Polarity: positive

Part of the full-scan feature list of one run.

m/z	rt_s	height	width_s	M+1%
296.055	378	4.0e3	4	-
269.643	379	2.0e4	4	25
797.477	379	1.5e4	3	84
258.640	379	1.4e4	4	-
534.790	379	1.1e4	3	30
517.312	379	1.0e4	3	37
805.968	379	9.7e3	4	-
788.981	379	8.2e3	3	98
499.476	379	7.7e3	2	-
521.640	379	6.9e3	3	68
268.318	379	6.3e3	3	-
310.622	379	6.1e3	3	-
499.576	379	6.0e3	2	-
641.367	379	5.8e3	5	-
595.258	379	5.8e3	4	40
997.673	379	5.7e3	3	46
140.542	379	5.6e3	4	-
275.634	379	5.6e3	3	-
485.773	379	5.3e3	4	-
136.929	379	5.0e3	4	-
796.967	379	4.7e3	3	-
564.771	379	4.7e3	3	-
516.048	379	3.9e3	3	-
783.961	379	3.9e3	3	124
290.176	379	3.8e3	4	-
319.608	379	3.4e3	5	-
518.732	379	1.9e4	4	-
557.797	379	1.5e4	4	44
565.785	379	1.2e4	3	53
351.201	379	1.2e4	3	70
525.300	379	1.2e4	3	42
374.188	379	1.1e4	5	43
318.616	379	1.0e4	5	32
603.408	379	8.7e3	5	-
522.798	379	7.9e3	3	38
336.221	379	6.3e3	3	-
159.945	379	5.4e3	4	-
298.142	379	4.6e3	4	-
771.953	379	4.5e3	3	72
806.471	379	4.4e3	3	-
317.609	379	3.9e3	7	-
552.265	379	3.7e3	4	-
277.665	379	1.1e4	6	37
557.288	379	7.0e3	3	-
648.464	379	4.6e3	6	-
321.182	379	3.8e3	3	36
301.634	380	1.8e4	6	43
240.099	380	8.3e3	5	-
664.241	380	4.4e3	6	-
319.114	380	3.4e3	6	-
277.154	380	2.1e4	6	-
528.321	380	2.1e4	3	53
318.117	380	1.0e4	6	32
602.274	380	8.3e3	5	-
586.302	380	7.8e3	5	28
775.982	380	6.5e3	3	42
570.264	380	4.0e3	6	-
296.620	380	3.4e3	6	-
778.991	380	3.3e3	2	-
435.301	380	6.6e3	3	-
665.258	380	5.4e3	6	35
604.305	380	4.3e3	5	-
619.266	380	4.2e3	4	-
559.384	381	1.2e4	4	-
576.655	381	5.1e3	3	-
522.589	381	4.7e3	2	-
424.340	381	4.3e3	3	-
400.705	381	1.2e4	2	-
604.439	381	8.1e3	5	-
299.167	381	5.8e3	5	-
560.413	381	1.4e4	3	29
281.161	381	1.4e4	3	-
532.618	381	6.5e3	3	-
555.295	381	3.5e3	5	-
365.136	381	1.0e4	5	-
553.310	381	6.8e3	4	30
471.330	382	2.5e4	5	-
516.387	382	2.2e4	3	24
509.284	382	6.8e3	4	32
408.292	382	5.8e3	3	32
465.260	382	5.5e3	4	24
255.144	382	4.4e3	4	-
488.585	382	4.0e3	3	-
383.279	382	2.2e4	4	-
271.154	382	8.2e3	5	-
315.181	382	4.7e3	4	-
356.280	382	4.5e3	5	-
405.467	382	4.1e3	3	-
337.106	382	3.6e3	6	-
377.210	382	3.3e3	4	-
384.307	383	1.2e4	5	22
317.210	383	1.6e4	4	22
184.002	383	8.4e3	3	-
272.936	383	4.7e3	4	-
231.907	383	4.3e3	4	-
317.206	383	1.7e4	4	20
255.945	383	7.4e3	5	-
239.966	383	5.9e3	6	23
435.287	383	5.1e3	4	-
160.985	383	3.5e3	6	-
143.995	384	1.2e4	7	-
110.008	384	1.1e4	7	-
167.012	384	8.6e3	7	-
303.231	384	8.4e3	4	22
82.014	384	5.0e3	7	-
626.388	384	4.5e3	4	-
198.938	384	4.3e3	6	-
232.927	384	4.0e3	3	-
142.976	384	2.2e4	7	-
547.235	384	6.8e3	4	-
531.267	384	6.2e3	3	-
128.018	384	6.2e3	7	-
327.247	384	3.9e3	4	-
337.273	384	9.9e3	4	24
473.264	384	9.9e3	3	28
229.139	384	4.0e3	4	-
217.104	384	3.6e3	7	-
284.330	385	1.4e4	3	23
470.383	385	1.1e4	4	-
507.302	385	4.9e3	2	-
287.609	386	4.7e3	3	-
564.260	386	3.6e3	3	-
448.337	386	1.1e4	2	-
278.607	386	1.0e4	3	-
536.230	386	8.9e3	3	29
581.251	386	6.0e3	2	-
586.241	386	5.3e3	3	-
587.160	386	3.5e3	3	-
251.642	386	1.9e4	3	23
459.244	386	1.7e4	4	-
457.204	386	1.7e4	3	20
480.817	386	1.6e4	2	29
279.096	386	1.1e4	3	-
301.607	386	8.7e3	3	34
372.347	386	7.7e3	3	-
518.758	386	6.4e3	2	-
498.234	386	1.5e4	3	-
308.294	386	1.2e4	3	23
959.599	386	4.3e3	2	-
419.253	386	4.2e3	5	-
630.314	387	5.4e3	3	-
512.317	387	9.8e3	3	65
539.277	387	9.3e3	3	51
252.146	387	7.5e3	3	-
757.916	387	6.3e3	3	76
331.622	387	4.8e3	7	37
422.302	387	4.7e3	4	-
508.751	387	4.6e3	2	-
476.377	387	4.4e3	2	38
624.299	387	4.0e3	9	-
470.288	387	5.9e3	2	55
497.751	387	5.5e3	4	-
778.940	387	3.6e3	2	79
489.770	387	3.3e3	3	-
955.544	388	1.6e4	3	45
273.667	388	9.0e3	3	24
590.332	388	8.6e3	5	38
282.652	388	8.3e3	4	-
323.133	388	6.9e3	9	-
240.099	388	6.0e3	5	-
290.640	388	5.5e3	5	-
331.126	388	5.1e3	7	-
288.638	388	4.1e3	3	-
628.286	388	3.8e3	8	-
917.595	388	3.5e3	3	-
159.947	388	3.4e3	3	-
524.007	388	2.2e4	3	-
997.581	388	2.1e4	3	-
289.658	388	1.7e4	10	34
420.287	388	1.3e4	3	23
184.072	388	1.1e4	4	-
528.364	388	8.9e3	4	-
518.772	388	7.6e3	3	-
230.638	388	7.6e3	3	-
533.841	388	7.2e3	3	-
736.916	388	6.3e3	3	72
271.650	388	6.1e3	5	-
373.870	388	6.0e3	3	60
802.001	388	5.3e3	3	93
770.960	388	4.9e3	3	89
280.955	388	4.6e3	3	-
524.157	388	4.5e3	2	-
550.314	388	4.5e3	4	44
477.778	388	4.5e3	3	-
552.825	388	4.0e3	4	-
315.142	388	3.9e3	4	-
456.218	388	1.8e4	4	-
491.311	388	1.5e4	3	64
623.297	388	1.5e4	5	-
284.292	388	1.2e4	4	-
544.762	388	1.1e4	3	-
913.532	388	1.1e4	3	44
717.943	388	7.8e3	3	66
552.314	388	6.9e3	5	62
451.210	388	5.3e3	5	-
805.004	388	4.0e3	3	89
395.252	388	3.5e3	2	-
981.611	388	3.5e3	3	79
322.630	389	2.1e4	8	11
474.228	389	1.2e4	4	-
